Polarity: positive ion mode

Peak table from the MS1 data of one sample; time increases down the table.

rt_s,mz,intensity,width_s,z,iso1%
159,317.178,3.7e1,3,-,-
159,369.997,4.9e1,3,-,-
159,155.034,2.8e1,3,-,-
160,217.106,3.5e1,3,-,-
160,355.102,3.2e1,3,-,-
161,165.057,3.8e1,4,-,-
161,433.192,2.1e1,3,-,-
161,123.047,2.0e1,3,-,-
161,113.964,4.9e1,15,-,-
161,111.021,1.8e1,5,-,-
162,325.106,2.2e1,3,-,-
162,441.146,5.7e1,3,-,-
162,233.152,3.0e1,3,-,-
163,310.091,2.0e1,4,-,-
163,111.024,2.3e1,4,-,-
164,173.132,3.0e1,3,-,-
164,158.084,1.8e1,7,-,-
165,281.152,4.2e1,5,-,-
165,290.177,2.3e1,5,-,-
167,143.121,1.7e1,3,-,-
167,243.139,3.0e1,4,-,-
168,141.958,3.1e1,8,-,-
169,186.960,1.9e1,14,-,-
172,132.100,3.1e1,4,-,-
173,189.126,5.1e1,3,-,-
173,816.413,2.0e1,5,-,-
173,143.121,1.9e1,4,-,-
174,231.170,6.9e1,2,-,-
176,111.023,2.0e1,8,-,-
179,186.961,1.8e1,3,-,-
180,358.194,1.8e1,3,-,-
180,229.150,2.4e1,4,-,-
181,128.953,4.1e1,58,-,-
182,261.129,2.3e1,6,-,-
183,113.965,5.1e1,54,-,-
186,253.118,6.2e1,3,-,-
186,116.073,2.1e1,5,-,-
190,111.020,2.4e1,17,-,-
190,186.956,2.3e1,7,-,-
191,288.185,2.3e1,3,-,-
